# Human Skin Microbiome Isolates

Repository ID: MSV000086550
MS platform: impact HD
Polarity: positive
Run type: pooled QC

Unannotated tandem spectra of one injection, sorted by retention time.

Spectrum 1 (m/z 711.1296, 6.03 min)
[{86.0659, 2} {201.1028, 2} {225.0312, 1} {229.1032, 1} {231.0633, 4} {243.1323, 1} {286.1249, 2} {355.0601, 1} {399.1330, 1} {400.2189, 1} {417.0298, 2} {417.1350, 2} {537.4816, 3} {693.1247, 2} {709.1212, 1} {711.1301, 100}]

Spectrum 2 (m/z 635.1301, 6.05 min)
[{431.0799, 4} {633.1465, 6} {633.4584, 9} {635.1290, 100}]

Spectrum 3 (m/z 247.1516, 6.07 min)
[{70.0310, 8} {98.0294, 14} {107.0323, 11} {120.0538, 34} {124.0607, 100} {148.0630, 20} {153.0450, 5} {154.0526, 15} {165.0922, 8}]

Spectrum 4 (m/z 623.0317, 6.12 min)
[{125.9663, 4} {269.9235, 4} {287.9354, 5} {289.9309, 8} {290.9155, 4} {291.9265, 4} {311.9364, 4} {329.9466, 5} {331.9439, 13} {333.9392, 5} {351.9510, 10} {353.9464, 4} {373.9555, 5} {393.9631, 25} {395.9588, 4} {413.9700, 15} {415.9662, 14} {455.9827, 20} {457.9779, 8} {475.9897, 23} {477.9851, 41} {478.9812, 5} {540.0042, 100} {541.0062, 8} {558.0152, 34} {623.0313, 82}]

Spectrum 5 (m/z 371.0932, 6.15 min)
[{73.0136, 19} {91.0271, 8} {149.0220, 8} {167.0340, 10} {169.0128, 3} {225.0259, 7} {250.9528, 5} {265.0069, 4} {266.9853, 43} {267.9858, 10} {268.9654, 31} {269.9665, 10} {270.9604, 4} {281.0387, 13} {282.0390, 4} {283.0179, 12} {284.9968, 100} {285.9975, 24} {286.9945, 18} {299.0506, 44} {300.0510, 13} {301.0475, 7} {303.0083, 10} {304.0104, 4} {355.0602, 6}]

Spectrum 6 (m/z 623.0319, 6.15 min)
[{269.9235, 6} {274.9183, 4} {287.9342, 4} {289.9310, 6} {290.9152, 5} {309.9412, 4} {329.9481, 4} {331.9430, 13} {333.9389, 4} {351.9518, 8} {353.9449, 4} {373.9564, 5} {393.9635, 22} {395.9590, 5} {413.9709, 15} {415.9672, 14} {455.9834, 18} {457.9789, 7} {475.9896, 24} {477.9851, 39} {478.9804, 4} {540.0041, 100} {541.0067, 9} {558.0145, 36} {623.0314, 80}]

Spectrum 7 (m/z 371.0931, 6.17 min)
[{73.0137, 25} {91.0271, 9} {149.0218, 10} {151.0015, 3} {167.0338, 9} {169.0134, 6} {225.0267, 7} {250.9532, 7} {265.0061, 5} {266.9856, 45} {267.9856, 12} {268.9650, 36} {269.9657, 10} {270.9630, 5} {281.0377, 13} {282.0387, 3} {283.0187, 14} {284.0180, 4} {284.9968, 100} {285.9972, 24} {286.9947, 16} {299.0494, 41} {300.0508, 12} {301.0478, 6} {303.0084, 11} {355.0605, 6}]

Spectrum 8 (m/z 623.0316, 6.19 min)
[{269.9245, 4} {287.9351, 4} {289.9302, 6} {290.9153, 4} {329.9483, 4} {331.9438, 13} {333.9384, 4} {351.9508, 9} {353.9467, 5} {393.9630, 22} {395.9598, 5} {413.9712, 14} {415.9666, 14} {455.9824, 19} {457.9762, 7} {475.9900, 21} {477.9852, 36} {540.0038, 100} {541.0054, 9} {558.0153, 31} {623.0314, 82}]

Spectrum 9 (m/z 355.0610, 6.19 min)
[{73.0125, 20} {91.0259, 10} {250.9533, 6} {251.9530, 3} {266.9845, 41} {267.9881, 12} {268.9662, 28} {269.9641, 9} {270.9607, 4} {284.9967, 100} {285.9969, 17} {286.9957, 15} {303.0089, 8} {355.0650, 6}]

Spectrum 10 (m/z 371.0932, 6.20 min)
[{73.0138, 27} {91.0272, 9} {149.0214, 11} {151.0008, 4} {167.0335, 13} {169.0137, 6} {225.0266, 4} {250.9537, 5} {265.0074, 4} {266.9852, 48} {267.9861, 10} {268.9653, 36} {269.9655, 8} {270.9627, 5} {281.0388, 13} {282.0386, 4} {283.0186, 16} {284.0175, 4} {284.9968, 100} {285.9973, 22} {286.9950, 14} {299.0494, 41} {300.0497, 11} {301.0487, 5} {303.0081, 11} {355.0602, 6}]

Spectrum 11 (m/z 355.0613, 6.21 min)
[{73.0130, 18} {91.0274, 10} {250.9529, 4} {266.9840, 38} {267.9837, 16} {268.9652, 42} {269.9666, 12} {270.9619, 9} {284.9971, 100} {285.9971, 34} {286.9944, 17} {303.0126, 15} {355.0587, 7}]

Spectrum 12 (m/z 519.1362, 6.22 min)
[{73.0134, 6} {147.0415, 12} {149.0213, 37} {150.0217, 4} {167.0342, 39} {168.0341, 8} {221.0673, 4} {223.0473, 5} {225.0256, 14} {226.0278, 3} {239.0788, 11} {265.0064, 4} {266.9852, 3} {281.0376, 34} {282.0397, 9} {283.0182, 13} {299.0492, 100} {300.0509, 36} {301.0489, 17} {326.9539, 8} {327.9521, 4} {341.0078, 4} {344.9673, 28} {345.9683, 9} {346.9682, 4} {359.0188, 13} {415.0296, 9} {416.0276, 4}]

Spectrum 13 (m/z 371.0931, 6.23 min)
[{73.0137, 31} {91.0272, 12} {149.0216, 11} {151.0005, 5} {167.0334, 10} {169.0145, 6} {225.0264, 6} {250.9533, 7} {265.0066, 5} {266.9846, 50} {267.9854, 10} {268.9651, 39} {269.9659, 10} {270.9618, 6} {281.0378, 11} {282.0405, 3} {283.0187, 17} {284.0179, 4} {284.9971, 100} {285.9973, 26} {286.9943, 15} {299.0497, 41} {300.0520, 11} {301.0475, 8} {303.0085, 10} {355.0595, 5}]

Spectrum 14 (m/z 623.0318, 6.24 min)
[{269.9237, 5} {287.9343, 4} {289.9310, 7} {309.9394, 4} {331.9445, 10} {351.9514, 9} {353.9472, 4} {373.9555, 5} {393.9642, 22} {413.9708, 15} {415.9659, 14} {455.9823, 19} {457.9777, 6} {475.9906, 24} {477.9859, 36} {540.0038, 100} {541.0073, 9} {558.0162, 34} {623.0322, 84}]

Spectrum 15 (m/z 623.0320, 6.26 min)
[{269.9230, 4} {287.9353, 4} {289.9309, 6} {290.9166, 4} {291.9264, 5} {329.9487, 4} {331.9440, 13} {333.9397, 4} {351.9498, 9} {373.9562, 5} {393.9640, 22} {395.9585, 5} {413.9704, 13} {415.9663, 14} {455.9826, 18} {457.9785, 6} {475.9890, 20} {477.9857, 35} {540.0046, 100} {541.0070, 9} {558.0139, 31} {623.0320, 87}]

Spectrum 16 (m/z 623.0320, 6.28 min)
[{125.9652, 4} {269.9229, 4} {287.9358, 4} {289.9310, 7} {290.9157, 4} {291.9263, 4} {311.9370, 4} {329.9483, 5} {331.9438, 13} {333.9400, 4} {351.9513, 9} {352.9369, 4} {353.9476, 5} {373.9566, 4} {393.9638, 23} {395.9592, 4} {413.9709, 13} {415.9671, 15} {455.9823, 22} {457.9777, 7} {475.9900, 24} {477.9856, 37} {478.9820, 4} {540.0043, 100} {541.0062, 9} {558.0153, 37} {623.0320, 78}]

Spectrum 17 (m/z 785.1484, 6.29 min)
[{184.0516, 1} {194.9840, 4} {286.9949, 1} {299.0566, 1} {342.0133, 1} {356.0623, 2} {357.0619, 1} {359.0206, 1} {417.0301, 2} {420.9861, 2} {491.0540, 1} {767.1345, 1} {781.6468, 1} {782.6500, 1} {783.1832, 2} {785.1488, 100}]

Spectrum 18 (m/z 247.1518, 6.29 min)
[{83.0287, 4} {107.0318, 13} {120.0543, 28} {124.0606, 100} {148.0642, 24} {153.0398, 4} {154.0512, 9} {165.0919, 7}]

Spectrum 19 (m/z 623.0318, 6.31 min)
[{125.9657, 4} {269.9239, 6} {287.9338, 4} {289.9311, 8} {290.9152, 5} {291.9254, 5} {309.9402, 4} {311.9361, 4} {329.9479, 5} {331.9426, 14} {333.9390, 4} {351.9509, 10} {353.9467, 5} {373.9562, 5} {391.9675, 4} {393.9625, 23} {395.9610, 4} {413.9700, 16} {415.9661, 15} {455.9826, 19} {457.9784, 8} {475.9903, 23} {477.9846, 38} {478.9834, 3} {540.0041, 100} {541.0062, 9} {558.0145, 33} {623.0318, 78}]

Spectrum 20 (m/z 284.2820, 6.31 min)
[{69.0355, 1} {72.0117, 1} {74.0271, 1} {83.0536, 1} {86.0293, 1} {88.0443, 11} {97.0704, 2} {100.0477, 2} {102.0617, 5} {103.0710, 1} {111.0870, 1} {116.0800, 4} {130.0974, 2} {144.1156, 1} {158.1316, 2} {172.1474, 3} {200.1833, 1} {228.2163, 1} {229.2203, 1} {242.2352, 1} {282.2680, 1} {284.2821, 100}]

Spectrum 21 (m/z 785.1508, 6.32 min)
[{184.0532, 1} {194.9840, 6} {223.0471, 1} {285.0013, 1} {357.0457, 2} {359.0239, 3} {360.0306, 2} {361.0240, 2} {415.0277, 1} {551.5056, 1} {768.1444, 1} {783.1817, 1} {785.1511, 100}]

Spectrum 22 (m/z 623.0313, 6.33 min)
[{125.9655, 4} {269.9234, 4} {287.9352, 5} {289.9309, 8} {290.9145, 5} {291.9251, 4} {311.9364, 4} {329.9476, 4} {331.9433, 16} {333.9397, 5} {351.9517, 9} {352.9362, 4} {353.9482, 5} {373.9564, 5} {391.9680, 3} {393.9637, 26} {395.9583, 5} {413.9702, 15} {415.9665, 15} {455.9830, 22} {457.9787, 6} {475.9896, 25} {477.9851, 38} {478.9837, 3} {540.0041, 100} {541.0074, 8} {558.0156, 32} {623.0319, 78}]

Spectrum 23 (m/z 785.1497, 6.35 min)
[{167.0356, 1} {184.0538, 1} {194.9848, 2} {223.0474, 1} {225.0412, 1} {284.9976, 1} {285.9919, 1} {299.0510, 1} {301.0429, 1} {341.2982, 1} {346.9630, 1} {355.0597, 1} {356.0624, 1} {357.0588, 1} {358.0563, 1} {359.0184, 2} {360.0132, 1} {361.0159, 2} {415.0226, 1} {416.0352, 1} {417.0271, 2} {767.1342, 1} {769.1400, 1} {783.1719, 1} {785.1480, 100}]

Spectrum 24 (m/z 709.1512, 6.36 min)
[{223.0468, 2} {224.0467, 1} {225.0257, 2} {281.0407, 1} {286.9980, 1} {299.0497, 4} {300.0478, 1} {301.0461, 2} {341.0089, 1} {343.0092, 1} {353.2502, 1} {355.0615, 5} {356.0616, 3} {357.0598, 6} {358.0594, 2} {359.0240, 1} {360.0193, 1} {361.0164, 2} {362.0187, 1} {373.0806, 1} {381.2853, 1} {429.0842, 1} {430.0808, 1} {431.0829, 2} {433.0776, 1} {691.1406, 1} {707.1870, 2} {709.1497, 100}]

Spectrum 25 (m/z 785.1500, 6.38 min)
[{184.0540, 1} {194.9845, 3} {223.0476, 1} {281.0416, 1} {284.9925, 1} {299.0493, 1} {341.0076, 1} {346.9569, 1} {357.0548, 2} {358.0606, 1} {359.0183, 3} {360.0156, 1} {361.0132, 2} {417.0323, 2} {593.5515, 1} {594.5583, 1} {767.1464, 1} {783.1607, 1} {785.1478, 100}]

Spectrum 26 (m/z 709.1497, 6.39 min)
[{223.0460, 2} {224.0462, 2} {225.0415, 2} {283.0387, 1} {286.9934, 2} {299.0504, 2} {301.0478, 2} {353.2575, 1} {355.0623, 3} {356.0625, 3} {357.0605, 5} {358.0601, 2} {359.0208, 1} {359.0593, 1} {361.0150, 2} {373.0896, 1} {381.2884, 1} {382.2907, 1} {431.0793, 2} {537.4837, 1} {691.1433, 1} {705.5151, 1} {707.1807, 3} {709.1500, 100}]

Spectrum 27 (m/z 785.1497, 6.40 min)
[{184.0523, 9} {194.9842, 9} {355.0603, 5} {417.0206, 4} {551.5024, 4} {593.5414, 3} {783.1699, 9} {783.2457, 5} {785.1482, 100}]

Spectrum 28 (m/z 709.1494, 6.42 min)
[{300.2450, 5} {431.0753, 4} {537.4879, 11} {538.4948, 4} {706.4880, 5} {707.1759, 11} {707.3360, 4} {709.1529, 100}]

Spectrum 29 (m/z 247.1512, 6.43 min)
[{98.0280, 4} {107.0318, 12} {120.0537, 18} {124.0608, 100} {148.0642, 28} {149.0608, 4} {154.0498, 11} {165.0932, 6} {189.0983, 4}]

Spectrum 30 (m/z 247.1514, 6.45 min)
[{91.0231, 3} {98.0313, 8} {103.0244, 5} {107.0326, 5} {120.0535, 8} {124.0609, 100} {148.0629, 22} {149.0640, 4} {154.0513, 12} {165.0921, 5} {172.0888, 5}]

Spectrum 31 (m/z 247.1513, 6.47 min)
[{70.0306, 4} {83.0269, 3} {98.0292, 6} {107.0330, 15} {120.0546, 19} {124.0611, 100} {125.0623, 7} {148.0643, 30} {154.0493, 18} {165.0949, 4}]

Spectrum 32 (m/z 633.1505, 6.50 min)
[{73.0140, 3} {167.0340, 2} {223.0470, 8} {224.0498, 3} {225.0441, 5} {226.0287, 2} {227.0236, 2} {281.0368, 2} {283.0356, 2} {284.9973, 6} {285.9982, 3} {286.9966, 6} {299.0496, 7} {300.0525, 4} {301.0499, 7} {302.0497, 2} {355.0607, 9} {356.0629, 9} {357.0588, 17} {358.0594, 4} {359.0187, 2} {359.0593, 2} {360.0204, 2} {361.0177, 5} {362.0186, 2} {372.0930, 2} {373.0892, 3} {633.1499, 100}]

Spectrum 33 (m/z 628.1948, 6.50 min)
[{73.0138, 7} {149.0212, 7} {167.0338, 8} {207.0145, 5} {223.0465, 51} {224.0474, 13} {225.0266, 31} {266.9844, 11} {281.0384, 14} {282.0383, 5} {284.9971, 41} {285.9969, 11} {286.9959, 7} {299.0496, 50} {300.0500, 17} {301.0486, 8} {303.0081, 6} {341.0072, 9} {355.0608, 100} {356.0618, 38} {357.0592, 22} {359.0190, 26} {360.0197, 12} {361.0185, 7} {371.0929, 15} {372.0938, 7} {373.0781, 5} {429.0814, 8}]

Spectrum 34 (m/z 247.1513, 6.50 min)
[{83.0284, 4} {107.0332, 4} {120.0543, 15} {124.0606, 100} {125.0633, 3} {148.0630, 25} {154.0509, 9} {165.0919, 4}]

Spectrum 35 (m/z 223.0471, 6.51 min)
[{73.0132, 6} {151.0007, 5} {169.0132, 9} {189.0028, 4} {190.9818, 67} {191.9820, 9} {192.9769, 5} {196.9561, 6} {207.0141, 63} {208.0161, 4} {208.9941, 100} {209.9948, 10} {210.9913, 8} {214.9706, 6}]

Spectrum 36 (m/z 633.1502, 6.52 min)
[{73.0136, 3} {149.0214, 2} {167.0335, 2} {223.0469, 10} {224.0476, 5} {225.0307, 7} {226.0274, 3} {227.0237, 4} {266.9848, 2} {268.9829, 2} {281.0383, 3} {283.0349, 2} {284.9973, 8} {285.9974, 4} {286.9947, 8} {299.0497, 9} {300.0511, 6} {301.0490, 9} {355.0612, 12} {356.0614, 11} {357.0591, 20} {358.0592, 5} {359.0208, 3} {360.0195, 3} {361.0182, 5} {373.0903, 3} {431.0799, 2} {633.1500, 100}]

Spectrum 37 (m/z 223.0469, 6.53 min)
[{73.0143, 5} {132.9875, 3} {151.0017, 7} {169.0130, 10} {170.9912, 3} {189.0020, 4} {190.9813, 64} {191.9827, 7} {192.9798, 4} {196.9576, 5} {207.0143, 71} {208.0157, 7} {208.9938, 100} {209.9939, 10} {210.9912, 11} {214.9685, 6}]

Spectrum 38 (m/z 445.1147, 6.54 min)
[{73.0138, 34} {91.0277, 16} {147.0433, 27} {149.0217, 58} {150.0216, 10} {151.0201, 7} {167.0337, 76} {168.0350, 12} {207.0140, 16} {221.0686, 5} {223.0464, 12} {225.0258, 76} {226.0270, 21} {227.0199, 8} {284.9992, 12} {299.0497, 16} {324.9745, 22} {325.9774, 12} {326.9672, 7} {341.0092, 40} {342.0089, 17} {342.9882, 34} {343.9878, 12} {344.9803, 5} {359.0183, 100} {360.0197, 52} {361.0172, 23} {362.0142, 6}]

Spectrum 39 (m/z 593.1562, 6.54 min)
[{73.0136, 20} {91.0275, 8} {147.0422, 9} {149.0220, 20} {167.0340, 24} {221.0672, 24} {225.0257, 10} {239.0788, 57} {240.0810, 11} {266.9852, 28} {267.9862, 9} {268.9679, 8} {281.0386, 15} {284.9969, 93} {285.9979, 25} {286.9956, 14} {299.0499, 52} {300.0497, 17} {301.0485, 10} {303.0085, 10} {310.2990, 8} {344.9663, 12} {355.0607, 100} {356.0613, 38} {357.0590, 22} {400.9781, 12} {418.9891, 20} {419.9886, 9}]

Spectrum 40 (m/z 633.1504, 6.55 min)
[{73.0136, 3} {149.0214, 2} {167.0338, 2} {223.0468, 10} {224.0472, 4} {225.0312, 6} {226.0282, 3} {227.0237, 4} {266.9855, 2} {268.9838, 2} {281.0384, 3} {283.0364, 2} {284.9973, 8} {285.9981, 5} {286.9953, 7} {299.0507, 9} {300.0509, 5} {301.0480, 9} {355.0605, 10} {356.0616, 9} {357.0592, 19} {358.0596, 6} {359.0198, 3} {360.0204, 2} {361.0181, 5} {371.0925, 2} {373.0918, 3} {633.1500, 100}]

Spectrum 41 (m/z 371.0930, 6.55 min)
[{73.0136, 22} {91.0269, 9} {149.0207, 10} {151.0009, 3} {167.0337, 9} {169.0135, 6} {225.0262, 5} {250.9529, 4} {265.0059, 5} {266.9854, 43} {267.9853, 12} {268.9649, 33} {269.9667, 8} {270.9606, 6} {281.0378, 13} {282.0389, 3} {283.0183, 14} {284.0193, 4} {284.9969, 100} {285.9976, 23} {286.9939, 14} {299.0496, 39} {300.0519, 11} {301.0473, 7} {303.0087, 10} {355.0604, 7}]

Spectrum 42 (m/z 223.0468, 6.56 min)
[{73.0139, 5} {132.9890, 3} {151.0016, 6} {169.0136, 10} {189.0037, 4} {190.9818, 68} {191.9818, 7} {192.9791, 6} {196.9566, 7} {207.0139, 70} {208.0149, 6} {208.9939, 100} {209.9939, 12} {210.9911, 8} {214.9687, 4}]

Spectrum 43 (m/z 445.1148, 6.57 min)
[{73.0135, 33} {91.0268, 10} {147.0423, 32} {148.0438, 4} {149.0215, 62} {150.0216, 15} {167.0339, 70} {168.0349, 12} {169.0321, 6} {207.0140, 10} {223.0468, 6} {225.0266, 63} {226.0268, 16} {227.0110, 8} {239.0799, 5} {284.9976, 13} {299.0497, 10} {324.9754, 21} {325.9769, 6} {341.0081, 37} {342.0072, 14} {342.9915, 31} {343.9911, 10} {344.9848, 6} {359.0195, 100} {360.0190, 38} {361.0164, 23} {362.0173, 6}]

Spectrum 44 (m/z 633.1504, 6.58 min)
[{73.0136, 3} {149.0218, 2} {167.0338, 2} {223.0469, 11} {224.0481, 4} {225.0319, 6} {226.0278, 3} {227.0244, 4} {266.9853, 3} {268.9842, 3} {281.0382, 3} {283.0360, 3} {284.9977, 8} {285.9974, 5} {286.9949, 7} {299.0501, 8} {300.0513, 6} {301.0481, 9} {355.0608, 10} {356.0618, 10} {357.0596, 20} {358.0594, 6} {359.0203, 3} {360.0202, 2} {361.0185, 6} {373.0902, 3} {431.0799, 2} {633.1501, 100}]

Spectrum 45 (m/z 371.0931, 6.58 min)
[{73.0142, 20} {91.0267, 10} {149.0222, 9} {167.0335, 9} {169.0150, 4} {225.0272, 6} {250.9549, 5} {265.0068, 4} {266.9857, 43} {267.9851, 11} {268.9653, 36} {269.9665, 8} {270.9642, 4} {281.0384, 10} {283.0174, 13} {284.0197, 4} {284.9974, 100} {285.9969, 26} {286.9955, 15} {299.0501, 40} {300.0503, 10} {301.0469, 6} {303.0084, 13} {355.0603, 7}]

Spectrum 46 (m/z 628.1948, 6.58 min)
[{73.0137, 9} {149.0213, 7} {167.0338, 8} {207.0141, 5} {223.0466, 52} {224.0473, 13} {225.0268, 31} {226.0272, 6} {266.9852, 15} {281.0383, 16} {284.9973, 46} {285.9973, 12} {286.9947, 7} {297.0702, 5} {299.0500, 54} {300.0507, 17} {301.0478, 9} {303.0088, 5} {341.0081, 8} {355.0607, 100} {356.0614, 42} {357.0589, 20} {358.0591, 5} {359.0197, 27} {360.0206, 9} {371.0927, 14} {372.0936, 6} {429.0822, 7}]

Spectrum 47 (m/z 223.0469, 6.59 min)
[{73.0135, 5} {151.0012, 6} {169.0131, 10} {189.0019, 3} {190.9815, 69} {191.9827, 7} {192.9787, 5} {196.9565, 7} {207.0141, 72} {208.0152, 6} {208.9935, 100} {209.9948, 11} {210.9912, 9} {214.9676, 5}]

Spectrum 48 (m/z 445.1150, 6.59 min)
[{73.0139, 28} {91.0274, 11} {147.0418, 18} {148.0435, 4} {149.0218, 61} {150.0218, 10} {167.0335, 59} {168.0356, 10} {169.0302, 4} {207.0135, 13} {223.0466, 9} {225.0260, 66} {226.0268, 14} {227.0068, 6} {227.0244, 6} {239.0790, 4} {284.9986, 7} {299.0504, 9} {324.9753, 19} {325.9777, 6} {341.0082, 29} {342.0081, 12} {342.9886, 26} {343.9888, 8} {344.9828, 4} {359.0192, 100} {360.0204, 38} {361.0181, 18}]

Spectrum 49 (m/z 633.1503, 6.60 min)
[{73.0137, 4} {167.0335, 3} {223.0464, 11} {224.0474, 6} {225.0307, 7} {226.0280, 4} {227.0239, 5} {266.9861, 3} {268.9821, 3} {281.0377, 3} {283.0353, 3} {284.9975, 9} {285.9980, 6} {286.9949, 8} {299.0496, 10} {300.0503, 7} {301.0475, 10} {302.0491, 2} {355.0604, 13} {356.0612, 11} {357.0587, 23} {358.0594, 6} {359.0198, 3} {359.0573, 2} {360.0207, 3} {361.0172, 6} {373.0891, 4} {633.1494, 100}]

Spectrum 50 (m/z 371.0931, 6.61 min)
[{73.0139, 22} {91.0261, 7} {149.0211, 11} {151.0012, 5} {167.0336, 10} {169.0125, 7} {225.0264, 6} {250.9523, 7} {265.0060, 6} {266.9853, 46} {267.9850, 10} {268.9645, 39} {269.9651, 10} {270.9597, 8} {281.0378, 15} {282.0385, 3} {283.0181, 17} {284.9972, 100} {285.9969, 30} {286.9952, 17} {299.0493, 42} {300.0486, 10} {301.0467, 8} {303.0089, 15} {355.0586, 5}]

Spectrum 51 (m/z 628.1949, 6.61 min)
[{73.0136, 12} {149.0214, 8} {167.0343, 10} {207.0144, 5} {223.0469, 54} {224.0479, 13} {225.0270, 33} {226.0275, 8} {266.9851, 15} {281.0381, 15} {284.9973, 49} {285.9976, 14} {286.9940, 7} {297.0702, 6} {299.0500, 59} {300.0502, 18} {301.0492, 9} {303.0088, 6} {341.0086, 9} {355.0610, 100} {356.0616, 42} {357.0589, 21} {359.0199, 27} {360.0208, 10} {361.0180, 7} {371.0930, 15} {372.0945, 6} {429.0839, 8}]
